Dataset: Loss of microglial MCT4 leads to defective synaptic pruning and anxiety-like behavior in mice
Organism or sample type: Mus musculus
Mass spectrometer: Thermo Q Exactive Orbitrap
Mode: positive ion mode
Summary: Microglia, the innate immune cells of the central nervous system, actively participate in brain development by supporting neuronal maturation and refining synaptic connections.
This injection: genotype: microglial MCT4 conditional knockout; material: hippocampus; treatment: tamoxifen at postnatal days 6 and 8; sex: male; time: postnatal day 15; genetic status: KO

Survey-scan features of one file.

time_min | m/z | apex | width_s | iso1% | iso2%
2.65 | 475.401 | 1.6e3 | 4 | - | -
2.66 | 782.570 | 5.1e5 | 24 | 52 | 22
2.66 | 787.605 | 6.5e4 | 24 | - | -
2.66 | 84.508 | 6.3e4 | 14 | - | -
2.66 | 835.605 | 3.8e4 | 20 | - | -
2.66 | 729.592 | 3.2e4 | 22 | 45 | -
2.66 | 84.619 | 2.9e4 | 12 | - | -
2.66 | 763.596 | 2.8e4 | 24 | - | -
2.66 | 81.393 | 2.0e4 | 8 | - | -
2.66 | 87.062 | 1.3e4 | 24 | - | -
2.66 | 184.074 | 1.2e4 | 18 | - | -
2.66 | 732.609 | 9.4e3 | 20 | - | -
2.66 | 140.011 | 9.3e3 | 27 | - | -
2.66 | 98.984 | 8.5e3 | 16 | - | -
2.66 | 81.505 | 8.5e3 | 20 | - | -
2.66 | 718.539 | 8.0e3 | 17 | 54 | -
2.66 | 708.545 | 7.5e3 | 18 | 37 | -
2.66 | 89.841 | 7.1e3 | 6 | - | -
2.66 | 839.636 | 6.9e3 | 21 | 46 | -
2.66 | 86.949 | 6.1e3 | 7 | - | -
2.66 | 359.241 | 4.9e3 | 7 | - | -
2.66 | 81.392 | 4.8e3 | 25 | - | -
2.66 | 814.630 | 4.6e3 | 24 | - | -
2.66 | 184.069 | 4.4e3 | 12 | - | -
2.66 | 78.503 | 2.9e3 | 3 | - | -
2.66 | 87.175 | 2.9e3 | 8 | - | -
2.66 | 766.574 | 2.6e3 | 7 | - | -
2.66 | 199.015 | 2.5e3 | 15 | - | -
2.66 | 89.617 | 2.2e3 | 6 | - | -
2.66 | 80.050 | 1.7e3 | 12 | - | -
2.66 | 124.087 | 9.6e4 | 8 | - | -
2.66 | 326.306 | 1.6e4 | 2 | - | -
2.66 | 824.558 | 4.3e3 | 6 | - | -
2.66 | 132.056 | 2.9e3 | 12 | - | -
2.66 | 737.580 | 2.8e3 | 24 | - | -
2.66 | 772.078 | 2.7e3 | 8 | - | -
2.66 | 84.944 | 2.4e3 | 11 | - | -
2.66 | 702.543 | 2.3e3 | 16 | - | -
2.66 | 146.975 | 2.2e3 | 5 | - | -
2.66 | 133.530 | 1.8e3 | 5 | - | -
2.66 | 85.169 | 1.7e3 | 3 | - | -
2.67 | 429.270 | 2.2e3 | 11 | - | -
2.67 | 211.132 | 1.8e3 | 13 | - | -
2.68 | 769.594 | 3.4e3 | 9 | - | -
2.68 | 556.304 | 2.7e3 | 3 | - | -
2.68 | 226.159 | 2.0e3 | 19 | - | -
2.68 | 861.617 | 1.6e3 | 5 | - | -
2.69 | 420.249 | 1.7e3 | 5 | - | -
2.70 | 104.107 | 9.8e4 | 2 | 5 | -
2.70 | 86.951 | 2.3e4 | 2 | - | -
2.70 | 90.977 | 2.1e4 | 2 | - | -
2.70 | 111.020 | 1.9e4 | 16 | - | -
2.70 | 89.507 | 8.7e3 | 6 | - | -
2.70 | 210.128 | 8.7e3 | 57 | - | -
2.70 | 760.643 | 7.8e3 | 13 | - | -
2.70 | 87.398 | 6.2e3 | 3 | - | -
2.70 | 152.022 | 5.4e3 | 2 | - | -
2.70 | 88.112 | 4.1e3 | 7 | - | -
2.70 | 770.569 | 3.9e3 | 12 | - | -
2.70 | 132.035 | 3.9e3 | 12 | - | -
2.70 | 206.886 | 3.5e3 | 10 | - | -
2.70 | 224.989 | 3.5e3 | 7 | - | -
2.70 | 84.395 | 3.3e3 | 3 | - | -
2.70 | 452.278 | 2.9e3 | 7 | - | -
2.70 | 586.518 | 2.6e3 | 8 | - | -
2.70 | 818.604 | 2.4e3 | 27 | - | -
2.70 | 103.075 | 2.3e3 | 7 | - | -
2.70 | 862.630 | 2.0e3 | 2 | - | -
2.70 | 90.507 | 1.9e3 | 17 | - | -
2.70 | 116.071 | 1.8e3 | 11 | - | -
2.70 | 84.911 | 1.7e3 | 8 | - | -
2.71 | 105.042 | 2.7e5 | 3 | 4 | -
2.71 | 84.064 | 1.4e5 | 14 | 2 | 2
2.71 | 110.020 | 1.0e5 | 5 | - | -
2.71 | 114.066 | 8.0e4 | 3 | - | -
2.71 | 69.045 | 7.1e4 | 13 | - | -
2.71 | 788.616 | 5.1e4 | 24 | 43 | -
2.71 | 735.574 | 5.0e4 | 24 | 26 | -
2.71 | 564.536 | 4.1e4 | 8 | 38 | 8
2.71 | 74.071 | 3.4e4 | 3 | - | -
2.71 | 86.097 | 3.4e4 | 2 | - | -
2.71 | 79.990 | 3.3e4 | 2 | - | -
2.71 | 223.989 | 2.6e4 | 45 | - | -
2.71 | 76.039 | 2.5e4 | 18 | - | -
2.71 | 122.925 | 2.5e4 | 3 | - | -
2.71 | 813.616 | 1.5e4 | 18 | - | -
2.71 | 746.606 | 1.5e4 | 20 | - | -
2.71 | 74.097 | 1.5e4 | 22 | - | -
2.71 | 90.065 | 1.4e4 | 6 | - | -
2.71 | 730.540 | 1.2e4 | 19 | - | -
2.71 | 110.522 | 9.6e3 | 5 | - | -
2.71 | 105.954 | 9.3e3 | 8 | - | -
2.71 | 274.873 | 8.6e3 | 2 | - | -
2.71 | 106.951 | 8.0e3 | 3 | - | -
2.71 | 102.066 | 7.9e3 | 8 | - | -
2.71 | 258.900 | 7.8e3 | 3 | - | -
2.71 | 242.926 | 7.1e3 | 6 | - | -
2.71 | 718.575 | 6.8e3 | 18 | - | -
2.71 | 90.177 | 6.7e3 | 7 | - | -
2.71 | 546.525 | 5.5e3 | 9 | 54 | -
